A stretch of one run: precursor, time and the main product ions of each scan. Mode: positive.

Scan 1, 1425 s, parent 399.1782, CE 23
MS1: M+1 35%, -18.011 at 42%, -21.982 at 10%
399.1772	100
339.6678	3
338.9130	3
329.3391	3
244.0806	3
210.2570	3
203.0835	5
202.0774	10
169.9753	3
146.0131	3
140.0568	3
79.0281	3
57.0822	3

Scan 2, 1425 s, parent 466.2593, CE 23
236.8428	21
202.0778	100
173.8436	20
169.1060	20
78.8870	19
53.9458	21

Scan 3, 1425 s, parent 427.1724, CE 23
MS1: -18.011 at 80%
427.1721	75
203.0810	17
202.0779	100
167.8759	16
113.1402	18
60.9360	17
54.0687	18

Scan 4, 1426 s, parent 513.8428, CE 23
449.3119	20
385.9629	19
266.2826	20
202.0777	100
65.9691	19
55.9763	19

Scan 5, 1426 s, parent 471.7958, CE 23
419.0428	24
318.7445	24
226.0919	32
202.0775	100
164.9759	23
150.9256	25
78.9197	24

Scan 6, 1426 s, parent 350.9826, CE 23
282.9053	100

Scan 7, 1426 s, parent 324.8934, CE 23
268.9235	22
205.0237	20
202.0775	100
159.9744	19
94.1111	21
88.0874	22
81.0180	22

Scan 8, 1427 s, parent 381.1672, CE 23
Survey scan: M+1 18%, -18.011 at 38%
381.1675	100
217.2006	7
206.1611	7
202.0775	30
149.9762	6
66.9620	7

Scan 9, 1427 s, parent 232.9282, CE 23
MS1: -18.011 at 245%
232.9280	28
202.0779	100
201.2324	24
126.9100	23
84.9125	24
64.0706	25

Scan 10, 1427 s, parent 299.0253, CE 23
202.0779	100
199.0725	24
68.0824	25
64.9838	22

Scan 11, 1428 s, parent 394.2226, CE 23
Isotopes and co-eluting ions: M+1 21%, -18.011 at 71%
223.7582	21
202.0778	100
195.0665	24
118.0511	24
76.0237	21

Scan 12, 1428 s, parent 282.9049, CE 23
278.8271	20
261.7532	21
235.2899	20
207.8955	20
202.0773	100
187.2208	22
165.1181	20
152.8961	21
76.0633	19

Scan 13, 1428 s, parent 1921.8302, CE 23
1906.2922	29
860.7324	20
731.7690	20
731.2357	20
680.4753	18
628.2604	20
517.3319	20
470.8503	21
402.5067	21
280.3963	21
268.5595	20
267.3001	23
258.5908	20
202.0779	100

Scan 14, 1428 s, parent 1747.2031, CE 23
1533.8467	45
1023.2909	29
658.5654	29
509.4681	28
454.0840	29
325.2892	33
202.0782	100
156.9331	27

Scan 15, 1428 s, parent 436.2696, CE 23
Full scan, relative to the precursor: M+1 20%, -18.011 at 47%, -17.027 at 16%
345.1999	31
338.7718	31
327.8345	26
314.9861	28
202.0780	100
181.0595	32
131.8311	34

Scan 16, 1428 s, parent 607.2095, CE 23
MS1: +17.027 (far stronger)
387.1900	22
331.7133	20
204.1014	21
202.0773	100

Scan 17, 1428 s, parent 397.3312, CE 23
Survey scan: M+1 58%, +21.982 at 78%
397.3322	51
254.9832	20
246.8559	20
212.1755	20
202.0781	100
194.9516	19
153.9866	19
94.9763	18
55.0613	17

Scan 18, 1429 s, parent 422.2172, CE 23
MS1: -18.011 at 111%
204.8786	19
202.0774	100
165.0407	27
136.8779	20
120.9552	19
95.9134	18
69.9334	21

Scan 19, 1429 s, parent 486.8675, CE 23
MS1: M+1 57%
393.3228	27
228.1943	25
202.0777	100
190.9002	25
123.0513	26
120.9462	26

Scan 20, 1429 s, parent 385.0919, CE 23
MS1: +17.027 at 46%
385.0914	100
284.0523	11
203.0859	12
202.0776	49
120.9686	10
80.8830	10
52.9349	9

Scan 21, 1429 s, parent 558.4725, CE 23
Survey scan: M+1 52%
213.2217	22
202.0777	100
137.9846	21
115.0164	23
70.0489	22

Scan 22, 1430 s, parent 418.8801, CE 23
350.8915	32
295.2958	22
282.9057	32
253.0450	24
251.1788	26
230.2928	28
218.7534	23
202.1514	24
202.0777	100
124.8363	26
113.9630	27
101.8517	24
68.0151	24

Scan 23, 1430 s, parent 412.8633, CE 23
203.0843	21
202.0779	100
163.1570	23
156.1008	22
130.0450	23
68.8804	26

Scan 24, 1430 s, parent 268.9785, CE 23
262.1128	23
203.0828	22
202.0780	100
190.8749	26
135.1411	24
129.0959	25
125.0471	28

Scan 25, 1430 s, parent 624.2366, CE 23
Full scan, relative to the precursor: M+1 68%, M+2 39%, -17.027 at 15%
445.4993	24
408.1664	23
363.8928	26
359.0839	26
295.1033	36
239.0942	28
202.0776	100
188.9856	23
108.0229	28

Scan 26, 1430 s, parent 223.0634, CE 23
223.0634	100
203.0825	13
202.0779	59
90.9993	12
50.0651	13

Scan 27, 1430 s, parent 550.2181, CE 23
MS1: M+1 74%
302.3600	19
231.6443	18
202.0776	100
141.4105	21
102.1889	20
95.3782	18
60.0107	21
59.8330	18
58.2369	18

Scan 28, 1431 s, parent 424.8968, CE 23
356.8463	19
241.1509	23
202.0779	100

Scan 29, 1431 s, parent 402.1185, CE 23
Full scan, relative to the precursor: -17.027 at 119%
244.0967	19
237.9398	20
206.9595	19
204.0270	28
202.0779	100
195.9575	18
137.9439	23

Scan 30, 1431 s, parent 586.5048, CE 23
457.4176	20
430.6758	20
338.2799	18
214.7789	20
202.0774	100
67.9835	18

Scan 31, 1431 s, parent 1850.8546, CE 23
1662.9604	24
1452.7864	28
978.8149	29
521.8681	25
479.7711	25
473.7760	25
456.8964	23
431.6989	24
333.3411	25
243.7715	24
202.0782	100

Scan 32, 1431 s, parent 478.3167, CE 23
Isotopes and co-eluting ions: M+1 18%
355.8414	16
333.3203	18
202.0779	100
60.9343	16

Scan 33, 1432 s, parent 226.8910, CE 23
212.3275	26
202.0777	100
79.3826	24
70.5859	21
68.8731	21
68.5862	24
61.7473	21
56.8696	24
52.7100	22
52.5335	20

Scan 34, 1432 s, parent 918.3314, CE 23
889.7839	38
379.7744	25
308.3158	32
226.8944	28
213.0822	22
202.0782	100
168.1007	25
121.8587	23

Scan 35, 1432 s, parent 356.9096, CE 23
287.0067	53
248.9305	30
203.0825	30
202.0779	100
174.8571	27
128.9482	28
72.0116	29
68.0006	34
52.0784	29

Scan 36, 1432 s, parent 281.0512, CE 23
281.0518	62
257.8014	23
231.0539	23
212.1570	20
202.0777	100
165.2142	26

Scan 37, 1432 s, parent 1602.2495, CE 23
975.8611	35
542.3405	27
275.2723	38
238.4084	33
202.0780	100
160.3681	30

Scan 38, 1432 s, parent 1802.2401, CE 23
1105.1179	23
1050.3854	27
925.7377	26
867.1950	22
406.0222	22
202.0785	100
185.4468	22
182.5614	20

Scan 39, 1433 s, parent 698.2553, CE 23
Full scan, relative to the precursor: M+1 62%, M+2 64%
681.0620	19
530.3422	26
405.8647	22
369.1218	45
295.1029	53
239.0945	30
222.0590	24
221.0843	39
202.0777	100
131.9670	22
103.9483	25
98.0799	26
97.1357	20
88.9783	27

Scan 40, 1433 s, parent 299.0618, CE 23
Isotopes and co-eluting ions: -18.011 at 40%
276.0406	20
265.1255	20
225.1276	34
202.0776	100

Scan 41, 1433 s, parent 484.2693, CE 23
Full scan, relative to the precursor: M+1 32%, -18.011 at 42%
431.3737	24
323.1556	23
202.0771	100
170.8492	23

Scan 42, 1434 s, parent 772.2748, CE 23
293.3737	22
202.0779	100
184.2682	27
167.3950	26
111.2445	23
109.9982	23
80.9481	24

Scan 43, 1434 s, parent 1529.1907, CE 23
1257.5929	28
1148.5059	29
968.3749	26
780.9402	26
313.5059	30
202.0780	100
154.7518	28

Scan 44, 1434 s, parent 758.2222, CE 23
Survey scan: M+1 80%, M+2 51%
758.2146	6
503.1073	67
495.5591	5
429.0883	63
428.0375	5
415.0367	59
359.0285	48
355.0696	45
343.9003	5
341.0192	12
299.0616	100
295.1031	10
281.0510	38
252.1031	4
239.0951	26
225.0435	11
221.0848	17
202.0778	21
167.0554	13
149.0450	13
91.9764	4
80.9480	7

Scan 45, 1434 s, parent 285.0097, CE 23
202.0779	100
87.0581	21

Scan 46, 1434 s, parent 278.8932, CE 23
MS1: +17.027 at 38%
259.9051	18
202.0777	100
180.1681	17
131.0316	18
91.0383	18
50.0659	17

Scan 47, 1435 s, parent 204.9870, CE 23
204.9871	100
202.0776	48
174.0366	10
169.1416	11
128.8989	10
57.0750	9

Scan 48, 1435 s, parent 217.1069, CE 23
217.1066	61
202.0778	100
197.2233	19
179.1048	21
118.9799	20

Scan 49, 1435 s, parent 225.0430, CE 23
225.0429	89
202.0779	100
173.9406	16
166.9651	22
159.1336	19
77.1026	21
59.0138	19

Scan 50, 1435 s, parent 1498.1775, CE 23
620.4429	31
613.6842	31
466.8719	26
202.0779	100
173.1994	27

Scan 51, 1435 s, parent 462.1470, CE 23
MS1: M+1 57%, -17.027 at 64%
333.8576	19
202.0778	100
139.9867	21
59.0722	19

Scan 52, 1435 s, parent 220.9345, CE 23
202.0780	100
140.3035	24
90.9766	97
51.6682	22

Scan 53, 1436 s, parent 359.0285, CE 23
202.0779	100
148.9084	18
96.9987	18
66.9255	16
64.8911	16

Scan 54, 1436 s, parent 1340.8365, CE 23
702.2456	32
632.0120	28
595.7173	26
594.7659	28
509.5036	27
494.5053	29
441.1939	29
344.3167	26
323.9062	30
228.9800	26
202.0783	100

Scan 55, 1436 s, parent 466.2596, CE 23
367.9726	39
354.7079	32
276.0521	34
255.1479	34
222.7812	31
205.0798	37
202.0779	100
124.0497	30
115.0497	31
62.0216	30

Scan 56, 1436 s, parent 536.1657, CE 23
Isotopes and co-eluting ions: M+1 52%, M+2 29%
503.1074	41
415.0382	21
395.1356	21
299.0626	60
281.0517	29
202.0775	100
143.1772	20

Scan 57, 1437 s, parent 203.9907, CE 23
203.9911	100
202.0780	77
198.0879	16
173.9489	17

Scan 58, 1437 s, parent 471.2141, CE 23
471.2135	86
356.3383	22
340.4154	21
202.0777	100
141.0733	21
102.9560	28
100.8885	23
95.9743	22
81.0081	21
63.9457	22
60.9018	21
55.9974	21

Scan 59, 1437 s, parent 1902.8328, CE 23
646.9056	21
545.1874	20
371.4969	23
312.4003	21
239.4124	19
202.0777	100
169.1957	22

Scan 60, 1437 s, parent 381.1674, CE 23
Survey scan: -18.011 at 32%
381.1670	100
312.8591	12
202.0780	36
74.0102	8

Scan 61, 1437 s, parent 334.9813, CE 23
316.3492	24
305.0341	26
294.0897	24
205.0230	31
202.0779	100
124.8349	26
87.8790	25
63.0844	25
62.0717	24
53.9669	23

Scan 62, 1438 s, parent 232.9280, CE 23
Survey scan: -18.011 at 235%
202.0776	100
197.2530	21

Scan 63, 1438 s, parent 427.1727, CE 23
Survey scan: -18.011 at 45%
427.1721	100
366.7058	21
313.3076	22
257.2863	21
233.0611	20
203.0815	23
202.0774	100
181.9734	20
180.0502	21

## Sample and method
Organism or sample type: Homo sapiens
Instrument: Thermo Orbitrap Exploris 240
Preparation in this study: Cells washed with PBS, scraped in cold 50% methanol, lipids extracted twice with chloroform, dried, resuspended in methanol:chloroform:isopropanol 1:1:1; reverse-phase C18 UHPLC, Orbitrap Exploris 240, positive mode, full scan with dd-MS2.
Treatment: HCMV infection (TB40/E-GFP)
Time: 24 hours post infection
Material: cultured fibroblast cells
Strain: HFF-hTERT fibroblasts
Study: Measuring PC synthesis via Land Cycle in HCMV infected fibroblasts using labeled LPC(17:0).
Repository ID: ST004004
